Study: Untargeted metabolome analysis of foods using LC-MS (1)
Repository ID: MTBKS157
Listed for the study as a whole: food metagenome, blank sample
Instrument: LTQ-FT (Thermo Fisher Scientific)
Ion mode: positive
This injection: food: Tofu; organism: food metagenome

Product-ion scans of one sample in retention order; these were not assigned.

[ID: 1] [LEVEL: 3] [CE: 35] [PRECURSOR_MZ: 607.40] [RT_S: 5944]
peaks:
[551.409, 100]
[495.365, 30]

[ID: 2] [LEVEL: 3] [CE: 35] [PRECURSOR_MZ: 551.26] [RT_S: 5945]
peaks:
[495.363, 100]

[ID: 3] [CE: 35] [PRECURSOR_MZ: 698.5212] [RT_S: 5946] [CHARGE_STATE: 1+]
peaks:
[645.644, 100]
[680.605, 90]
[663.520, 70]
[423.215, 58]
[492.530, 48]
[545.338, 44]
[679.380, 41]
[595.445, 40]
[389.299, 37]
[681.271, 37]
[349.296, 34]
[515.362, 29]
[585.868, 28]
[505.508, 27]
[649.805, 25]
[530.432, 25]
[373.316, 24]
[670.702, 22]
[363.350, 21]
[557.319, 20]
[291.349, 20]
[570.321, 19]
[644.807, 19]
[666.195, 18]
[525.487, 18]
[599.452, 18]
[662.618, 17]
[429.349, 16]

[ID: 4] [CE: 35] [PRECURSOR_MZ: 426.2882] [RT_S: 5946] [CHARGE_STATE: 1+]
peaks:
[408.280, 100]
[407.487, 36]
[281.162, 35]
[263.213, 32]
[390.755, 26]
[245.047, 25]
[409.499, 18]
[380.255, 17]
[223.066, 13]
[324.270, 12]
[310.268, 11]
[158.873, 10]
[384.754, 9]
[332.235, 9]
[318.929, 8]
[326.341, 7]
[269.867, 7]
[181.154, 7]
[140.871, 6]
[166.900, 6]
[151.096, 6]
[209.041, 5]
[233.227, 5]
[370.140, 5]
[301.256, 5]
[395.105, 5]
[311.886, 5]
[241.305, 5]

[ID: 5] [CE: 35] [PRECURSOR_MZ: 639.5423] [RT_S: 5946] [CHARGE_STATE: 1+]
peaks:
[439.449, 100]
[457.037, 26]
[513.483, 21]
[389.410, 19]
[621.576, 14]
[581.386, 4]
[611.761, 4]
[406.987, 4]
[498.335, 3]
[429.815, 3]
[495.508, 2]
[369.144, 2]

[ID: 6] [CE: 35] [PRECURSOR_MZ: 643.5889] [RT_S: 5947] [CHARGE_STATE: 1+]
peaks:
[625.475, 100]
[607.532, 15]
[626.287, 12]
[543.269, 9]
[585.566, 8]
[597.136, 8]
[515.498, 6]
[417.281, 6]
[361.130, 5]
[555.617, 5]
[571.665, 5]
[552.260, 4]
[606.166, 4]
[277.156, 4]
[602.401, 4]
[440.490, 4]
[441.518, 4]
[445.328, 4]
[541.423, 4]
[371.152, 3]
[413.386, 3]
[408.360, 3]
[438.414, 3]
[478.044, 3]
[405.425, 3]
[443.154, 3]
[505.089, 3]
[436.727, 3]

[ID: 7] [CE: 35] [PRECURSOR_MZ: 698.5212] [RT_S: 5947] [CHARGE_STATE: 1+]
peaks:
[681.597, 100]
[527.858, 33]
[527.187, 23]
[654.666, 20]
[509.521, 19]
[373.412, 17]
[667.967, 16]
[663.192, 14]
[639.765, 13]
[546.070, 13]
[473.465, 12]
[475.405, 12]
[571.174, 11]
[601.427, 11]
[431.661, 10]
[684.083, 9]
[265.024, 9]
[453.125, 8]
[572.460, 6]
[349.431, 6]
[671.670, 5]
[278.252, 5]
[564.579, 5]
[198.832, 4]
[300.719, 4]
[646.558, 3]

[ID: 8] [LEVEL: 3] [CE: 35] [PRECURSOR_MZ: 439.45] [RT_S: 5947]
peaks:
[423.444, 100]
[187.029, 75]
[325.206, 51]
[411.464, 26]
[295.248, 24]
[341.491, 23]
[229.457, 18]
[313.214, 17]
[383.374, 15]
[126.913, 15]
[253.183, 10]
[215.094, 8]

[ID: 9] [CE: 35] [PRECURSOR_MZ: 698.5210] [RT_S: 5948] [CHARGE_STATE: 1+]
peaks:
[663.450, 100]
[645.229, 86]
[571.648, 51]
[545.209, 47]
[613.723, 41]
[645.917, 40]
[505.389, 37]
[680.506, 36]
[383.186, 35]
[405.376, 32]
[368.265, 27]
[334.185, 26]
[423.157, 25]
[469.660, 25]
[543.575, 23]
[621.474, 23]
[661.818, 22]
[272.289, 22]
[349.341, 22]
[611.373, 21]
[527.630, 21]
[679.659, 21]
[568.374, 20]
[596.731, 18]
[507.732, 18]
[347.138, 18]
[547.528, 18]
[459.745, 18]

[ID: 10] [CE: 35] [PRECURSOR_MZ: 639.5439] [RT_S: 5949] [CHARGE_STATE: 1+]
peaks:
[439.528, 100]
[457.002, 30]
[513.270, 22]
[389.262, 13]
[621.586, 11]
[611.520, 8]
[498.380, 5]
[406.677, 5]
[371.294, 2]
[407.438, 2]

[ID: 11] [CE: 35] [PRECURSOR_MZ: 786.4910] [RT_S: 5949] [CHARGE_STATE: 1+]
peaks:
[668.417, 100]
[768.632, 28]
[750.321, 18]
[645.450, 15]
[767.932, 13]
[627.532, 7]
[686.322, 5]
[669.159, 4]
[545.646, 4]
[454.789, 3]
[474.967, 2]
[671.729, 2]
[609.586, 2]

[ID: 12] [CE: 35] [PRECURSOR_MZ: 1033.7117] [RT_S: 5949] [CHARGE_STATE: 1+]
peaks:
[703.690, 100]
[721.701, 63]
[703.021, 19]
[721.009, 9]
[919.738, 7]
[933.397, 6]
[603.401, 4]
[563.496, 3]
[875.771, 3]
[687.408, 2]
[934.404, 2]

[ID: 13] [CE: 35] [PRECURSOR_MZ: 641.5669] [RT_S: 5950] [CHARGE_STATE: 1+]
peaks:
[625.488, 100]
[372.122, 10]
[363.330, 9]
[392.982, 9]
[508.287, 9]
[607.679, 8]
[515.482, 8]
[511.496, 7]
[473.465, 7]
[435.663, 6]
[399.447, 6]
[379.672, 6]
[409.044, 6]
[600.689, 6]
[442.415, 5]
[565.588, 5]
[529.688, 5]
[626.403, 5]
[557.955, 5]
[553.514, 5]
[491.566, 4]
[391.351, 4]
[410.904, 4]
[463.174, 4]
[415.396, 4]
[551.195, 4]
[356.343, 4]
[599.929, 4]

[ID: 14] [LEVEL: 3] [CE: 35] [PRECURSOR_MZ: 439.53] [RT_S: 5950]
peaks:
[423.438, 100]
[187.171, 27]
[204.649, 22]
[295.168, 12]
[313.206, 8]
[325.538, 5]
[293.201, 5]
[209.078, 4]
[185.031, 4]
[285.357, 3]
[365.335, 3]
[124.785, 3]

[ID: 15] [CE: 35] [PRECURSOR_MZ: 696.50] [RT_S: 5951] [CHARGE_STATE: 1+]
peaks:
[665.440, 100]
[664.386, 76]
[643.734, 28]
[365.370, 24]
[629.107, 24]
[678.784, 24]
[625.708, 17]
[661.280, 15]
[679.777, 14]
[561.584, 13]
[677.806, 12]
[611.665, 12]
[568.738, 11]
[402.995, 10]
[527.620, 10]
[543.387, 10]
[657.992, 9]
[501.092, 9]
[643.032, 8]
[269.338, 8]
[450.914, 8]
[609.390, 7]
[638.390, 7]
[439.066, 6]
[536.320, 6]
[523.488, 6]
[578.696, 6]
[627.461, 6]

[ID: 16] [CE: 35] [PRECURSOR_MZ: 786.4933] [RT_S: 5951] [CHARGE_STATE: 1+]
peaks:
[668.450, 100]
[768.394, 45]
[750.553, 29]
[645.333, 12]
[627.502, 12]
[351.293, 6]
[725.394, 4]
[749.835, 3]
[614.445, 2]
[686.021, 2]

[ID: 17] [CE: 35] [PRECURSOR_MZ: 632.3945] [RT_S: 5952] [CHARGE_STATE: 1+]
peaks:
[614.386, 100]
[491.453, 28]
[583.305, 2]

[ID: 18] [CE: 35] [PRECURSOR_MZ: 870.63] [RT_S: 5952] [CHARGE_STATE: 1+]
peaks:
[754.313, 100]
[678.708, 77]
[852.503, 68]
[803.235, 66]
[752.653, 61]
[719.851, 61]
[665.825, 60]
[721.170, 59]
[511.217, 52]
[697.382, 48]
[698.423, 43]
[483.297, 43]
[832.199, 43]
[577.560, 40]
[669.828, 38]
[811.809, 37]
[521.507, 36]
[824.664, 35]
[767.504, 33]
[546.549, 33]
[827.280, 31]
[687.707, 30]
[287.203, 28]
[572.178, 28]
[596.045, 28]
[560.011, 27]
[591.278, 27]
[638.626, 27]

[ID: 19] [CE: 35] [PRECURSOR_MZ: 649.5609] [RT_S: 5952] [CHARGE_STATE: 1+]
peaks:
[575.484, 100]
[631.352, 30]
[613.310, 18]
[607.196, 17]
[375.176, 17]
[582.226, 16]
[255.215, 13]
[592.807, 12]
[444.705, 12]
[299.705, 12]
[343.105, 11]
[449.729, 11]
[632.074, 10]
[585.442, 9]
[237.267, 9]
[457.338, 8]
[341.117, 7]
[392.979, 7]
[451.419, 6]
[419.422, 5]
[290.844, 5]
[475.471, 4]
[552.730, 4]
[368.975, 4]
[545.550, 3]

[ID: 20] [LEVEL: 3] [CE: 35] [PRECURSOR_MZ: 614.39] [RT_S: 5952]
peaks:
[352.326, 100]
[334.175, 67]
[516.630, 21]
[180.191, 20]
[296.167, 12]
[596.290, 8]
[278.256, 8]
[337.297, 7]
[293.325, 7]
[493.379, 6]
[350.968, 5]
[501.281, 4]
[557.861, 3]
[585.348, 2]

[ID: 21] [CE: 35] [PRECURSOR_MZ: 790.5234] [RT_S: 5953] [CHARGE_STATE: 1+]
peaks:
[772.351, 100]
[754.346, 82]
[632.412, 34]
[654.510, 30]
[614.616, 16]
[672.328, 14]
[613.605, 12]
[631.670, 12]
[736.489, 10]
[491.350, 6]
[531.569, 4]
[649.426, 2]
[773.352, 2]

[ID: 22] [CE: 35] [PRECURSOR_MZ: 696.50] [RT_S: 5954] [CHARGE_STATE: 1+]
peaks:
[665.389, 100]
[664.406, 80]
[643.519, 38]
[661.374, 35]
[629.352, 21]
[663.686, 20]
[647.773, 14]
[678.536, 13]
[609.151, 12]
[529.730, 11]
[545.383, 10]
[471.260, 9]
[642.848, 9]
[612.522, 9]
[679.789, 8]
[608.200, 7]
[599.568, 7]
[537.499, 7]
[634.306, 7]
[637.452, 7]
[435.467, 7]
[625.765, 7]
[592.242, 6]
[519.527, 6]
[517.391, 6]
[311.383, 5]
[570.213, 5]
[542.543, 5]

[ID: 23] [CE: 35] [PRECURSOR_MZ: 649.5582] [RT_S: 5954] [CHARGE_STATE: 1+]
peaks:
[575.692, 100]
[369.276, 49]
[593.080, 37]
[631.529, 29]
[291.295, 17]
[245.259, 15]
[309.275, 12]
[546.456, 10]
[575.049, 9]
[505.572, 9]
[616.072, 9]
[571.781, 8]
[582.125, 6]
[525.409, 6]
[457.416, 6]
[249.220, 6]
[601.520, 5]
[273.016, 5]
[242.921, 5]
[445.305, 4]
[341.360, 4]
[260.965, 4]
[350.979, 4]
[281.107, 4]
[365.332, 4]
[411.311, 4]
[217.258, 3]
[311.299, 3]

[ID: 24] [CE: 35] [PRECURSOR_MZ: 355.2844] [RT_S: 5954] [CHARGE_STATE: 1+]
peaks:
[337.258, 100]
[263.208, 52]
[245.283, 19]
[313.939, 12]
[313.309, 9]
[281.328, 8]
[331.291, 4]
[319.027, 4]
[261.249, 4]
[267.006, 4]
[225.189, 2]
[189.065, 2]
[299.267, 2]
[173.099, 2]

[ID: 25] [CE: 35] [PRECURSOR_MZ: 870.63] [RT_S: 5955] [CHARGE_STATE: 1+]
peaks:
[852.690, 100]
[834.023, 84]
[755.717, 79]
[698.787, 77]
[824.238, 67]
[811.953, 66]
[561.242, 66]
[694.180, 58]
[369.364, 52]
[525.573, 51]
[683.687, 51]
[837.995, 48]
[663.491, 45]
[699.534, 41]
[835.053, 38]
[655.566, 37]
[703.457, 37]
[604.606, 36]
[539.580, 35]
[491.445, 34]
[541.568, 33]
[784.725, 31]
[505.544, 29]
[545.375, 29]
[617.155, 27]
[493.592, 26]
[589.506, 24]
[824.968, 24]

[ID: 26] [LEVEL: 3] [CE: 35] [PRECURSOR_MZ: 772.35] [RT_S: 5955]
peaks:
[754.382, 100]
[631.652, 91]
[613.647, 23]
[351.312, 18]
[612.809, 18]
[631.019, 13]
[654.282, 11]
[370.423, 9]
[614.739, 9]
[539.188, 7]
[656.673, 4]
[583.470, 3]
[277.518, 2]
[356.602, 2]

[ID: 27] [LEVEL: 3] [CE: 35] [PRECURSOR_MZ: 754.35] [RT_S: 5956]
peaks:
[613.611, 100]
[736.614, 16]
[491.473, 5]
[674.920, 2]

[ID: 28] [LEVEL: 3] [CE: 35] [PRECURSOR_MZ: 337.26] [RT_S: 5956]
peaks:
[319.421, 100]
[245.213, 76]
[295.223, 67]
[263.283, 66]
[153.217, 34]
[225.101, 32]
[167.055, 30]
[301.200, 30]
[189.265, 28]
[149.001, 27]
[133.336, 23]
[137.043, 20]
[231.092, 19]
[318.820, 18]
[161.107, 18]
[165.198, 17]
[158.926, 14]
[135.296, 14]
[256.160, 12]
[309.299, 12]
[99.082, 12]
[269.450, 11]
[118.907, 10]
[139.220, 10]
[123.081, 10]
[170.883, 9]
[124.531, 9]
[140.987, 9]

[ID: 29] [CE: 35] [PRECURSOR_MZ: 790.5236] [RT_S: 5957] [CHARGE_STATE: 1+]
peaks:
[772.413, 100]
[754.386, 71]
[632.101, 49]
[672.380, 34]
[654.424, 31]
[614.494, 19]
[736.430, 13]
[613.689, 12]
[491.458, 7]
[753.695, 5]
[771.276, 3]
[591.343, 3]
[531.467, 3]
[773.216, 2]
[648.702, 2]

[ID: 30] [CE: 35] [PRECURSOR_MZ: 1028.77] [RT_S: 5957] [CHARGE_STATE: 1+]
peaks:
[718.577, 100]
[1010.526, 71]
[699.514, 45]
[700.461, 44]
[702.621, 40]
[704.659, 38]
[715.777, 32]
[878.522, 30]
[717.728, 29]
[684.598, 28]
[685.813, 27]
[899.769, 23]
[915.051, 21]
[355.690, 21]
[734.834, 20]
[611.676, 18]
[721.404, 17]
[971.660, 17]
[657.502, 15]
[441.513, 14]
[563.839, 14]
[984.767, 14]
[716.700, 11]
[733.660, 11]
[703.512, 11]
[901.747, 9]
[665.725, 9]
[561.657, 7]

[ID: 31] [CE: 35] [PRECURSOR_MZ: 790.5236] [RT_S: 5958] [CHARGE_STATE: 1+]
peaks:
[773.439, 100]
[755.443, 96]
[772.621, 70]
[632.394, 70]
[633.386, 50]
[754.726, 34]
[614.559, 33]
[655.541, 30]
[615.503, 24]
[654.522, 22]
[673.495, 19]
[491.653, 12]
[737.485, 11]
[774.512, 11]
[672.553, 8]
[631.418, 7]
[714.258, 7]
[591.222, 7]
[492.449, 7]
[532.453, 5]
[508.965, 4]
[707.671, 4]
[455.709, 4]
[553.616, 4]
[523.023, 3]
[688.170, 3]
[736.764, 3]
[696.375, 2]

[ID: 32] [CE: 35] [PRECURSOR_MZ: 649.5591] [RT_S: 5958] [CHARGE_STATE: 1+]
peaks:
[575.511, 100]
[593.148, 56]
[631.795, 43]
[311.297, 22]
[369.134, 21]
[323.098, 19]
[632.588, 18]
[369.766, 16]
[582.781, 14]
[613.563, 14]
[588.538, 10]
[461.424, 10]
[533.801, 9]
[505.243, 7]
[522.242, 7]
[501.666, 6]
[600.155, 6]
[387.445, 6]
[440.054, 6]
[507.189, 5]
[367.393, 5]
[509.670, 4]
[514.256, 4]
[525.681, 4]
[307.139, 4]
[614.211, 4]
[561.474, 4]
[618.011, 3]

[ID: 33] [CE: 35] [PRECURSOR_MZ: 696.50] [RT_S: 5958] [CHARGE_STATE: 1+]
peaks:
[665.558, 100]
[664.660, 67]
[643.497, 20]
[661.359, 18]
[678.237, 12]
[647.300, 8]
[625.405, 8]
[678.917, 8]
[543.598, 7]
[629.533, 7]
[376.858, 7]
[511.255, 6]
[610.627, 6]
[609.417, 5]
[451.354, 5]
[300.158, 5]
[545.391, 5]
[621.421, 4]
[537.396, 4]
[513.315, 4]
[598.851, 4]
[399.392, 4]
[641.402, 3]
[658.507, 3]
[679.647, 3]
[630.334, 3]
[351.240, 3]
[653.425, 3]

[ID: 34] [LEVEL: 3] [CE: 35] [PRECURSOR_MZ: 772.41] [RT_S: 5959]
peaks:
[631.548, 100]
[754.260, 64]
[491.511, 25]
[736.646, 23]
[613.531, 15]
[711.214, 14]
[510.277, 14]
[351.401, 10]
[614.590, 7]
[531.334, 6]
[729.296, 5]
[505.840, 5]
[431.391, 4]
[273.298, 4]
[337.397, 3]
[436.977, 3]
[672.731, 2]

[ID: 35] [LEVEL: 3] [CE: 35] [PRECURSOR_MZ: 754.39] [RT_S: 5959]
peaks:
[613.540, 100]
[736.671, 30]
[491.608, 11]
[250.381, 5]
[264.252, 4]
[295.454, 3]
[505.735, 3]

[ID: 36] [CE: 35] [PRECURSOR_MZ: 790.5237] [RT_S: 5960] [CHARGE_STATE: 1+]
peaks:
[772.385, 100]
[754.300, 84]
[632.383, 38]
[654.526, 26]
[614.515, 25]
[672.369, 13]
[631.672, 11]
[736.558, 9]
[613.505, 8]
[491.381, 6]
[773.414, 5]
[729.436, 4]
[531.406, 3]
[630.523, 2]

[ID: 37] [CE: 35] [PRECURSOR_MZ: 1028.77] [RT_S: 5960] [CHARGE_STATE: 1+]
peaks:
[701.601, 100]
[684.675, 100]
[718.457, 43]
[699.859, 40]
[735.569, 36]
[702.547, 32]
[716.695, 25]
[1010.265, 22]
[683.510, 21]
[691.334, 21]
[697.610, 21]
[793.632, 19]
[604.627, 18]
[717.656, 17]
[698.980, 16]
[703.569, 16]
[591.992, 15]
[982.294, 15]
[668.610, 13]
[715.670, 12]
[736.832, 10]
[583.210, 10]
[643.472, 9]
[720.685, 8]
[913.787, 8]
[873.798, 8]
[484.291, 7]
[843.074, 6]

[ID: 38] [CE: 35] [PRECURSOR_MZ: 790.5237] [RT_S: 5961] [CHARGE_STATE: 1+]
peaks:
[773.436, 100]
[755.466, 96]
[633.381, 36]
[632.252, 34]
[655.645, 32]
[772.337, 23]
[754.598, 18]
[737.172, 17]
[654.266, 15]
[614.720, 15]
[615.476, 14]
[673.310, 10]
[568.222, 7]
[532.359, 6]
[672.269, 6]
[492.358, 6]
[305.169, 4]
[420.434, 3]
[774.235, 3]
[433.208, 3]
[715.693, 2]

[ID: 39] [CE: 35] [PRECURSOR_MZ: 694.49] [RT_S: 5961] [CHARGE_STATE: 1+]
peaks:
[663.391, 100]
[607.457, 6]
[676.715, 2]

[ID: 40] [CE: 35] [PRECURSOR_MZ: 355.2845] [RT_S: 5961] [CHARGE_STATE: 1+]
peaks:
[337.273, 100]
[263.207, 81]
[245.265, 28]
[281.227, 12]
[267.085, 9]
[265.332, 7]
[314.316, 6]
[319.291, 5]
[299.138, 4]
[160.965, 4]
[143.093, 3]
[185.048, 3]
[257.148, 3]
[310.777, 3]
[164.970, 3]
[225.147, 3]
[191.241, 2]
[194.971, 2]
[338.269, 2]
[189.008, 2]
[226.961, 2]

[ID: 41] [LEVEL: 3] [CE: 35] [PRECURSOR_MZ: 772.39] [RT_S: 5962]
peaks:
[631.598, 100]
[754.458, 99]
[613.572, 44]
[736.646, 11]
[715.819, 5]
[614.656, 5]
[268.986, 5]
[491.399, 4]
[351.387, 4]
[516.420, 3]
[478.404, 3]
[730.567, 3]
[706.018, 2]

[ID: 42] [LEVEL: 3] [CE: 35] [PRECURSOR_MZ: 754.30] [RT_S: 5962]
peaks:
[613.429, 100]
[736.598, 15]
[416.591, 9]
[351.376, 7]
[271.126, 4]
[448.063, 4]
[492.549, 3]
[491.483, 3]
[656.731, 3]
[277.149, 2]

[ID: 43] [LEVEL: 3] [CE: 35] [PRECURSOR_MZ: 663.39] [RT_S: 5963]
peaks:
[607.296, 100]
[551.403, 49]
[495.424, 4]

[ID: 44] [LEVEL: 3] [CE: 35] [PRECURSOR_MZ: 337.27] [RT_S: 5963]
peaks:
[263.320, 100]
[319.220, 70]
[213.005, 56]
[208.267, 55]
[301.162, 54]
[245.368, 41]
[132.967, 41]
[123.165, 27]
[171.172, 25]
[94.735, 22]
[120.982, 20]
[163.067, 18]
[126.890, 18]
[165.313, 15]
[131.010, 12]
[271.070, 12]
[309.416, 11]
[260.770, 11]
[239.103, 11]
[119.156, 10]
[267.099, 9]
[181.195, 9]
[96.951, 9]
[320.024, 7]
[293.390, 6]
[151.288, 6]
[124.849, 6]
[205.470, 6]

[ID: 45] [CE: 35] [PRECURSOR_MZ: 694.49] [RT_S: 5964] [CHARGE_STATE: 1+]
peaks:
[663.384, 100]
[607.499, 6]
[676.518, 3]
[609.515, 3]

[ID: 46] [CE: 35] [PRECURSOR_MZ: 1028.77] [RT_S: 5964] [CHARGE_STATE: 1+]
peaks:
[1010.859, 100]
[716.467, 85]
[700.642, 63]
[703.662, 54]
[686.406, 53]
[805.442, 45]
[702.737, 45]
[704.847, 40]
[857.809, 33]
[699.900, 32]
[660.695, 31]
[717.930, 29]
[918.577, 26]
[718.557, 23]
[746.532, 19]
[970.873, 18]
[701.577, 14]
[734.843, 11]
[964.032, 11]
[697.838, 10]
[656.297, 9]
[719.686, 8]
[902.831, 7]

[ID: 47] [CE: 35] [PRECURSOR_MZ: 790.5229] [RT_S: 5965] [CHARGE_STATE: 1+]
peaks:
[773.500, 100]
[755.401, 84]
[633.345, 34]
[655.497, 32]
[673.468, 31]
[772.578, 31]
[632.437, 30]
[754.483, 25]
[615.441, 18]
[614.567, 11]
[737.419, 11]
[654.516, 10]
[672.667, 5]
[774.611, 4]
[616.057, 3]
[645.218, 3]
[491.414, 3]
[557.412, 3]
[656.366, 3]
[492.354, 3]
[552.328, 2]
[309.784, 2]
[485.517, 2]

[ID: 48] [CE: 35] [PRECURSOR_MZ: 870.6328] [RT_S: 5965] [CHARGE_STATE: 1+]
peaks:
[699.515, 100]
[563.374, 85]
[852.485, 62]
[351.354, 47]
[561.187, 46]
[759.643, 44]
[698.539, 40]
[743.456, 38]
[752.644, 32]
[627.795, 27]
[785.687, 26]
[734.418, 22]
[683.607, 16]
[552.725, 15]
[262.205, 14]
[543.527, 11]
[614.532, 9]
[270.737, 8]
[559.862, 7]
[518.487, 7]

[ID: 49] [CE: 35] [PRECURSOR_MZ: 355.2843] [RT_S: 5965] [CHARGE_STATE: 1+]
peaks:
[337.278, 100]
[263.157, 45]
[281.145, 10]
[245.094, 7]
[267.050, 5]
[314.353, 5]
[319.341, 3]
[189.199, 2]
[199.075, 2]

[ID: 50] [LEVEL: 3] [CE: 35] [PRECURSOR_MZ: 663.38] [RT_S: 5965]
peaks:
[607.325, 100]
[551.411, 40]
[495.320, 7]
[550.788, 3]

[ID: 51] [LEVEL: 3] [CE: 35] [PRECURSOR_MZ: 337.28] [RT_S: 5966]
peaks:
[319.267, 100]
[295.348, 45]
[309.345, 42]
[301.164, 41]
[245.345, 39]
[161.148, 26]
[263.471, 25]
[243.303, 23]
[213.398, 22]
[211.315, 22]
[130.899, 22]
[133.029, 21]
[145.131, 14]
[205.080, 14]
[119.026, 14]
[182.818, 13]
[293.279, 12]
[239.327, 12]
[108.985, 9]
[201.459, 9]
[291.497, 7]
[180.802, 5]
[241.421, 4]
[137.207, 4]
[159.088, 4]
[275.258, 4]
